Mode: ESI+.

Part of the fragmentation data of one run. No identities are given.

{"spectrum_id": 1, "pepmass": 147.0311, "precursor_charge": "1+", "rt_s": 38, "mz_values": [64.9278, 78.9974, 83.0496, 84.9599, 88.9528, 91.0546, 97.0076, 106.9634, 118.0653, 120.0238, 122.0193, 123.0228, 123.9645, 124.0152, 128.0196, 130.0084, 142.0258, 147.0313], "intensity_values": [525, 356, 354, 1778, 4255, 382, 2585, 1028, 2031, 1423, 2193, 926, 5122, 9999, 443, 1262, 1509, 429]}

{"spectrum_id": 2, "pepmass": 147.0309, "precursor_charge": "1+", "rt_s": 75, "mz_values": [64.9278, 84.9601, 87.9561, 88.9528, 97.0077, 102.9704, 105.9545, 106.9635, 118.0655, 120.0236, 122.0196, 123.0229, 123.9645, 124.0152, 128.0195, 130.0079, 142.0260, 147.0323], "intensity_values": [303, 1471, 412, 3650, 2517, 322, 291, 1006, 1625, 468, 2170, 512, 4028, 9999, 284, 950, 996, 319]}

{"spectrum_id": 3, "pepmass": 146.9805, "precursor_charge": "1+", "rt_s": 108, "mz_values": [64.9277, 83.0131, 84.9599, 86.9559, 88.9528, 97.0079, 105.9541, 106.9634, 118.0655, 120.0238, 122.0192, 123.0229, 123.9646, 124.0151, 129.9135, 130.0079, 142.0256, 146.9812], "intensity_values": [1258, 330, 1341, 307, 2763, 1621, 810, 732, 1080, 735, 1446, 732, 9628, 9999, 258, 335, 1450, 319]}

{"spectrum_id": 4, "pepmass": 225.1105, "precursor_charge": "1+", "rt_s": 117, "mz_values": [51.9176, 57.0705, 64.0395, 84.9599, 101.9497, 102.9703, 111.0442, 119.9602, 137.0967, 137.9714, 143.9972, 160.9293, 161.9702, 162.0077, 180.0185, 184.9694, 201.9715, 225.1099], "intensity_values": [441, 380, 373, 4494, 721, 435, 481, 721, 573, 415, 2068, 531, 1039, 9999, 788, 673, 446, 3210]}

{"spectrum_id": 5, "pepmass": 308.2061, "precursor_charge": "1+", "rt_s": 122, "mz_values": [59.0497, 72.0719, 101.0601, 135.0807, 163.0737, 169.0475, 219.2242, 273.1319], "intensity_values": [3662, 2303, 2910, 2558, 9999, 5585, 2680, 2602]}

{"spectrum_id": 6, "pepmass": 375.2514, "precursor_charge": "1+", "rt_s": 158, "mz_values": [57.0705, 69.0704, 71.0860, 95.0857, 97.1014, 249.1102, 375.2517], "intensity_values": [149, 91, 51, 96, 105, 137, 9999]}

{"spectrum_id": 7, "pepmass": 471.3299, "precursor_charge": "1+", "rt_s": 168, "mz_values": [51.9419, 53.9197, 81.8898, 99.9359, 171.0143, 234.8250, 296.0787, 384.4086, 471.3282], "intensity_values": [161, 184, 177, 195, 411, 241, 231, 224, 9999]}

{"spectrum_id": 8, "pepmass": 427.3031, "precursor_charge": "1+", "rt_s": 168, "mz_values": [133.0821, 191.1681, 288.7374, 324.3271], "intensity_values": [907, 1148, 1115, 9999]}

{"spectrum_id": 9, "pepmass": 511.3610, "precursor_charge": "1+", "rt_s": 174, "mz_values": [52.9260, 63.0954, 64.0322, 89.0598, 133.0859, 396.6991, 511.3631], "intensity_values": [449, 429, 453, 3205, 795, 618, 9999]}

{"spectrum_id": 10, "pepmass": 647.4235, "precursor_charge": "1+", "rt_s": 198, "mz_values": [57.0705, 67.0548, 81.0704, 82.0656, 184.0741, 252.2690, 262.2533, 263.2570, 264.2687, 265.2725, 282.2794, 367.1104, 423.1762, 479.2303, 483.6594, 535.2966, 591.3625, 647.4177], "intensity_values": [438, 290, 288, 284, 311, 1297, 3418, 326, 9999, 2539, 1257, 316, 309, 772, 290, 593, 498, 1878]}

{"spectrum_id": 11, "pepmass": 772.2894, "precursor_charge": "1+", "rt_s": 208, "mz_values": [73.0473, 91.0574, 161.1363, 167.0560, 184.0736, 223.0643, 225.0438, 227.0224, 268.9786, 283.0298, 285.0089, 293.1417, 299.0622, 355.0704, 359.0287, 371.0995, 425.1512, 429.0907], "intensity_values": [1454, 6342, 832, 1881, 9999, 1763, 1866, 688, 524, 613, 862, 873, 2394, 2951, 2468, 654, 644, 807]}

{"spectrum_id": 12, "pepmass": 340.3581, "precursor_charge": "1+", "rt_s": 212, "mz_values": [72.9179, 88.0757, 129.0114, 178.1573, 184.1342, 340.3581], "intensity_values": [438, 555, 502, 480, 551, 9999]}

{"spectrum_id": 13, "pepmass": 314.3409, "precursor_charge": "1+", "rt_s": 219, "mz_values": [70.8801, 200.2557, 279.2301, 297.2166, 314.3410], "intensity_values": [460, 531, 522, 2978, 9999]}

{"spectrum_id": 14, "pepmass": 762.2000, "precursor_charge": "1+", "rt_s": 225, "mz_values": [73.0473, 86.0967, 91.0575, 125.0002, 184.0736, 185.0771, 186.0781, 223.0642, 225.0425, 285.0093, 299.0613, 300.0591, 355.0702, 356.0690, 357.0697, 359.0276, 447.3517, 602.4008], "intensity_values": [379, 604, 1903, 256, 9999, 1556, 252, 378, 378, 1140, 864, 248, 1048, 1086, 1014, 256, 216, 200]}

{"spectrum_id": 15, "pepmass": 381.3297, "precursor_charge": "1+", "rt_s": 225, "mz_values": [89.9996, 126.1516, 145.0432, 165.8570, 182.9193, 252.8139, 296.2669, 321.0348, 323.2162, 381.3293], "intensity_values": [599, 724, 2683, 710, 668, 749, 727, 680, 776, 9999]}

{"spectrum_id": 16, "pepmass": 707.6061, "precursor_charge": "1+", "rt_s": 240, "mz_values": [184.0738, 240.2104, 297.1409, 546.2211, 601.4567, 707.6082], "intensity_values": [1570, 425, 374, 392, 444, 9999]}

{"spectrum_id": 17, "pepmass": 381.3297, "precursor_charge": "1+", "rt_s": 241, "mz_values": [129.0481, 131.0276, 134.1272, 135.1538, 145.0431, 363.3207, 365.2997, 381.3303], "intensity_values": [1391, 204, 123, 132, 1564, 936, 273, 9999]}

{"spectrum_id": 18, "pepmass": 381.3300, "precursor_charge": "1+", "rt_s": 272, "mz_values": [85.9353, 96.1028, 129.0479, 131.0273, 145.0431, 284.7633, 347.2914, 363.3186, 365.2970, 381.3300], "intensity_values": [116, 108, 1214, 189, 1670, 145, 130, 628, 273, 9999]}

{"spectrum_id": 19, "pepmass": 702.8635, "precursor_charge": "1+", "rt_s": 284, "mz_values": [90.9768, 158.9645, 184.0739, 197.7689, 226.9519, 315.3881, 362.9284, 405.8304, 697.1942], "intensity_values": [4716, 4135, 1251, 543, 9999, 565, 1166, 568, 630]}

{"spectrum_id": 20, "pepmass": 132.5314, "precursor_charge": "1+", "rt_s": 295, "mz_values": [62.9295, 69.0048, 86.0965, 88.0045, 89.0022, 90.9768, 92.9642, 97.0096, 98.0076, 100.0138, 107.0129, 109.1447, 115.9641, 117.9597, 121.9663], "intensity_values": [4819, 614, 935, 8031, 9999, 8739, 720, 5502, 5825, 1321, 849, 597, 1461, 912, 4458]}

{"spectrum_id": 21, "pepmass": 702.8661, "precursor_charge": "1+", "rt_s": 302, "mz_values": [65.0039, 86.0833, 90.9768, 107.8522, 115.1068, 158.9642, 184.0741, 226.9522, 362.9268], "intensity_values": [449, 464, 5014, 467, 471, 5390, 665, 9999, 735]}

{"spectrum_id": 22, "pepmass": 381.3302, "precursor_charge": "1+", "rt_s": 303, "mz_values": [80.9632, 129.0483, 145.0325, 145.0433, 175.9176, 242.9294, 363.3193, 381.3303], "intensity_values": [221, 1227, 269, 1208, 242, 272, 317, 9999]}

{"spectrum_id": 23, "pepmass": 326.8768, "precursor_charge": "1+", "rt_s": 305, "mz_values": [90.9768, 158.9644], "intensity_values": [9999, 1743]}

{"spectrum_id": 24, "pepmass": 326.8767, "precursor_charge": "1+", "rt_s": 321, "mz_values": [85.1207, 90.9769, 130.9457, 158.9647], "intensity_values": [228, 9999, 254, 1221]}

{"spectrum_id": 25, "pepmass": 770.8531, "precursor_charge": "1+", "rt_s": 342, "mz_values": [86.0968, 90.9767, 140.8461, 158.9637, 184.0736, 226.9521, 339.0969, 362.9276, 490.7646], "intensity_values": [781, 2583, 668, 4096, 9999, 6259, 608, 1079, 737]}

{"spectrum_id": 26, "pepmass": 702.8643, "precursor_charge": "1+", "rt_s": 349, "mz_values": [90.9767, 158.9644, 184.0735, 226.9519, 294.9383, 362.9272, 430.9148], "intensity_values": [5195, 5756, 1532, 9999, 402, 1318, 278]}

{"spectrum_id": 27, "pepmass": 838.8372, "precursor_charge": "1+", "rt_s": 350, "mz_values": [81.0700, 86.0967, 90.9767, 125.0001, 146.9820, 158.9643, 184.0736, 185.0771, 226.9518, 286.9896, 294.9378, 362.9269, 430.9142, 655.4957], "intensity_values": [264, 3706, 4292, 231, 4990, 5663, 5497, 522, 9999, 246, 316, 1598, 1306, 205]}

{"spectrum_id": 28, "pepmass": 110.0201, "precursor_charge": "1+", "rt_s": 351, "mz_values": [69.0451, 72.9375, 77.9989, 86.0066, 87.0042, 88.0044, 96.0094, 97.0097], "intensity_values": [334, 244, 592, 240, 9999, 2003, 1407, 1256]}

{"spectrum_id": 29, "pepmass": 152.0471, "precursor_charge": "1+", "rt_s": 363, "mz_values": [78.9990, 87.0042, 88.0044, 89.0021, 97.0097, 98.0074, 100.0143, 109.0195, 111.0204, 112.0181, 113.9638, 115.9642, 116.9725, 117.9596, 131.9744, 133.9748, 138.9802, 152.0475], "intensity_values": [860, 1604, 9999, 2051, 5629, 1018, 2427, 336, 3027, 606, 594, 2135, 281, 359, 334, 1380, 1026, 824]}

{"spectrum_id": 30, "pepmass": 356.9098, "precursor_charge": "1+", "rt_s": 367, "mz_values": [80.9480, 90.9768, 132.9338, 168.9203, 220.9348, 268.9125, 288.9225, 309.8994, 310.9004, 332.9154, 350.6662, 351.6729], "intensity_values": [336, 9999, 263, 387, 6000, 225, 1985, 471, 336, 238, 262, 269]}

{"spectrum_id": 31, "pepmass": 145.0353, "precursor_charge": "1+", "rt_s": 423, "mz_values": [56.9653, 62.9295, 84.9599, 85.9631, 97.0078, 102.9704, 103.9557, 120.9809, 121.9663, 122.0193], "intensity_values": [308, 360, 9999, 244, 297, 2585, 295, 1398, 2641, 3628]}

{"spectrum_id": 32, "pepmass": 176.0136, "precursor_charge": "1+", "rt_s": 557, "mz_values": [55.9349, 87.0442, 88.9685, 90.9476, 97.0078, 106.9919, 107.9508, 114.9715, 125.0027, 125.9611, 126.9557, 128.9509, 135.9458, 146.9616, 153.9563, 158.0032, 158.9617, 176.0133], "intensity_values": [1483, 491, 1680, 375, 2013, 3386, 964, 788, 9999, 1321, 270, 7177, 2920, 6606, 2729, 2228, 1158, 1911]}
